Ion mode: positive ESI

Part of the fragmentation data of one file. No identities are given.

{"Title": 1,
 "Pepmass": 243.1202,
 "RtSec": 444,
 "peaks": [[84.959,20],[182.909,7],[183.911,7],[184.912,14],[196.922,8],[200.922,11],[202.924,7],[210.948,13],[214.932,10],[215.059,7],[216.915,5],[224.919,6],[228.921,16],[229.005,17],[233.072,6],[243.123,100]]}

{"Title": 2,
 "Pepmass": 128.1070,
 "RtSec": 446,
 "peaks": [[57.045,19],[82.065,3],[113.019,29],[115.014,100],[120.910,3],[128.108,12]]}

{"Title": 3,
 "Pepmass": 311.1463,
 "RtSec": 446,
 "peaks": [[71.883,5],[80.948,7],[208.885,11],[237.111,9],[264.875,14],[284.884,7],[296.916,12],[297.877,6],[311.147,100]]}

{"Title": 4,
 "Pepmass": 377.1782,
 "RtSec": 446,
 "peaks": [[69.798,2],[115.021,3],[162.287,2],[319.171,16],[377.178,100]]}

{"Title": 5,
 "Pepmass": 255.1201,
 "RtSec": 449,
 "peaks": [[80.948,7],[84.960,36],[139.073,5],[198.924,12],[212.943,7],[214.919,5],[219.065,5],[219.208,5],[222.899,5],[223.059,9],[225.040,16],[225.959,9],[226.920,8],[227.018,10],[227.062,9],[240.940,43],[241.035,22],[241.937,6],[255.120,100]]}

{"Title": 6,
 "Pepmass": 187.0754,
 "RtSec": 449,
 "peaks": [[80.945,26],[84.960,13],[90.904,15],[106.944,14],[108.960,29],[109.102,11],[116.967,42],[122.929,36],[130.982,15],[131.085,15],[131.954,15],[140.939,42],[141.014,11],[144.997,33],[154.964,20],[159.013,12],[159.080,52],[159.985,26],[172.991,97],[173.050,28],[175.003,14],[187.077,100]]}

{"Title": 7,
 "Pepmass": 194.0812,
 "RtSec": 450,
 "peaks": [[69.934,8],[84.960,21],[87.944,15],[88.952,12],[102.968,10],[103.940,61],[104.946,8],[105.032,8],[105.955,11],[115.940,10],[121.950,26],[123.966,10],[129.956,9],[134.958,13],[135.044,41],[147.966,100],[148.075,27],[149.058,10],[161.980,15],[165.977,44],[176.070,10],[194.085,11]]}

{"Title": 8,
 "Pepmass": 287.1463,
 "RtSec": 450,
 "peaks": [[84.960,17],[255.121,100],[258.882,8],[287.146,83]]}

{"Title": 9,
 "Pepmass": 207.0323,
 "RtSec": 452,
 "peaks": [[84.960,4],[146.058,14],[146.967,3],[160.037,18],[165.007,3],[174.053,12],[178.957,4],[190.030,61],[192.008,3],[192.973,4],[193.003,2],[207.032,100]]}

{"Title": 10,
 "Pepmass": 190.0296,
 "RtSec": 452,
 "peaks": [[190.029,100],[190.158,1]]}

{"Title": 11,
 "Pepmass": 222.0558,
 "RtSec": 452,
 "peaks": [[190.030,45],[190.068,3],[191.032,3],[207.032,2],[222.056,100]]}

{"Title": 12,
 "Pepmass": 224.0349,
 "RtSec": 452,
 "peaks": [[84.959,3],[89.959,1],[105.933,2],[112.967,5],[121.025,3],[134.058,7],[149.958,3],[158.056,2],[176.065,3],[177.965,2],[180.008,7],[181.017,7],[188.011,4],[192.028,5],[195.910,2],[206.025,28],[208.030,5],[210.010,2],[210.947,2],[224.032,100]]}

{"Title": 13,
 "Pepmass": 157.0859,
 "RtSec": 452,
 "peaks": [[55.055,9],[69.070,9],[83.085,19],[84.959,16],[88.953,16],[92.900,95],[92.950,62],[93.070,13],[97.064,16],[104.948,17],[108.941,8],[110.912,14],[110.958,12],[111.080,42],[115.015,16],[118.954,12],[124.927,83],[128.986,12],[139.074,24],[142.938,100],[143.023,23],[157.083,94]]}

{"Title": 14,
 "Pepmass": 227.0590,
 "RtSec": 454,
 "peaks": [[56.965,7],[84.960,100],[90.977,82],[99.081,4],[102.971,6],[157.018,11],[158.964,18],[159.013,8],[168.925,10],[171.034,5],[175.028,14],[177.024,6],[182.992,6],[183.913,7],[185.930,5],[186.937,8],[194.935,7],[195.032,24],[195.100,7],[203.938,11],[212.945,76],[213.043,79]]}

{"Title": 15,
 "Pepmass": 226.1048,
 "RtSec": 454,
 "peaks": [[84.959,44],[90.977,42],[113.021,22],[158.964,11],[183.067,20],[194.116,28],[198.092,15],[211.959,15],[212.946,46],[226.105,100]]}

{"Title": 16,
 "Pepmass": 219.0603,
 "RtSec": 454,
 "peaks": [[84.960,5],[156.991,6],[172.982,4],[173.012,3],[173.045,9],[175.001,13],[187.001,22],[190.995,13],[191.057,5],[201.047,11],[205.012,93],[219.061,100]]}

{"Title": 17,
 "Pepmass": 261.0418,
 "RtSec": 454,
 "peaks": [[211.005,9],[229.016,17],[247.026,100],[261.042,5]]}

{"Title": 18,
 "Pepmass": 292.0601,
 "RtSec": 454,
 "peaks": [[84.960,19],[90.947,23],[155.890,18],[185.999,54],[200.012,20],[212.985,40],[214.032,19],[217.270,18],[219.868,25],[232.057,26],[246.912,20],[260.035,100],[261.890,80],[277.919,84],[278.041,27]]}

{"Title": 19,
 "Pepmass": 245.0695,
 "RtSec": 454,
 "peaks": [[84.960,8],[153.022,3],[157.018,4],[170.060,20],[183.911,6],[195.033,15],[212.946,7],[213.043,52],[231.054,100]]}

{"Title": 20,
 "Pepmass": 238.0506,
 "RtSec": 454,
 "peaks": [[73.047,10],[84.960,8],[90.976,4],[91.057,4],[107.052,5],[122.057,4],[139.074,9],[140.015,6],[196.923,4],[206.025,14],[207.030,7],[208.032,7],[208.070,15],[215.858,4],[220.040,10],[223.063,6],[223.936,6],[224.064,100],[226.083,7]]}

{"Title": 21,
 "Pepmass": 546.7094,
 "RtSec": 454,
 "peaks": [[84.044,7],[86.096,8],[101.071,13],[120.081,38],[128.107,7],[130.049,8],[147.076,12],[166.085,27],[173.128,100],[177.101,9],[201.124,20],[223.109,12],[240.135,6],[379.205,7],[450.929,6]]}

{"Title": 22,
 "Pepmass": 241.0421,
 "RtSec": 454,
 "peaks": [[84.959,23],[120.147,6],[183.913,38],[201.923,15],[209.078,8],[209.116,13],[210.987,8],[211.028,8],[213.044,11],[224.927,11],[226.923,19],[226.973,6],[227.019,48],[227.942,13],[229.002,54],[241.040,100]]}

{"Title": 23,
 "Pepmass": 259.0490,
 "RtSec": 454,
 "peaks": [[56.965,3],[84.960,23],[130.065,4],[146.059,6],[157.019,5],[175.028,5],[188.070,11],[195.032,18],[202.912,3],[209.009,5],[212.947,25],[212.994,4],[213.043,71],[213.087,5],[215.233,5],[227.019,8],[227.063,6],[230.964,15],[231.054,100],[244.922,15],[245.029,43],[249.064,24]]}

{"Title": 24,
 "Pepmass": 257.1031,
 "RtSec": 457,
 "peaks": [[84.960,14],[168.929,3],[182.908,6],[186.102,34],[186.140,2],[186.938,3],[196.923,3],[198.902,4],[200.919,6],[204.947,2],[210.948,3],[214.098,16],[214.934,6],[216.913,11],[224.920,11],[229.002,2],[234.926,5],[242.929,54],[243.016,3],[257.101,100]]}

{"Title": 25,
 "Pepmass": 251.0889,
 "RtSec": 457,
 "peaks": [[194.061,4],[206.980,4],[212.071,12],[222.055,100],[237.072,3]]}

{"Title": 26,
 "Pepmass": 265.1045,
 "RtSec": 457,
 "peaks": [[84.959,66],[98.974,16],[144.980,13],[158.924,27],[158.994,18],[176.899,26],[186.921,13],[191.065,26],[194.908,19],[202.983,20],[207.096,29],[208.879,14],[214.915,23],[219.897,18],[220.991,31],[232.922,100],[232.992,15],[237.909,48],[247.086,18],[250.936,16],[251.006,20]]}

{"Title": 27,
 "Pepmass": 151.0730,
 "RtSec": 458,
 "peaks": [[56.943,12],[72.937,28],[74.953,12],[84.960,7],[86.953,28],[86.964,5],[88.932,7],[88.968,39],[89.940,4],[90.948,17],[101.008,3],[102.948,17],[104.963,100],[118.943,9],[118.979,21],[119.018,8],[122.974,11],[132.958,5],[136.990,10]]}

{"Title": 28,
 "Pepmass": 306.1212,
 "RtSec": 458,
 "peaks": [[83.380,2],[84.960,2],[197.554,2],[217.342,3],[263.899,3],[306.120,100]]}

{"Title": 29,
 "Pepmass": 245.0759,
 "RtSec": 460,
 "peaks": [[72.937,5],[84.960,13],[91.054,24],[128.964,3],[183.912,15],[195.034,3],[199.943,4],[201.921,6],[211.003,5],[212.948,13],[213.014,27],[213.958,4],[217.953,8],[218.868,4],[229.016,6],[230.952,5],[231.027,100],[231.969,3]]}

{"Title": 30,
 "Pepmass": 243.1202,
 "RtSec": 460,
 "peaks": [[56.965,43],[84.960,21],[168.928,7],[183.912,7],[184.912,13],[185.049,8],[196.920,9],[197.047,11],[200.919,10],[203.059,7],[210.946,13],[211.027,8],[214.928,9],[215.060,45],[216.914,7],[220.885,8],[224.913,7],[228.912,22],[229.000,12],[229.040,67],[233.070,9],[243.122,100]]}
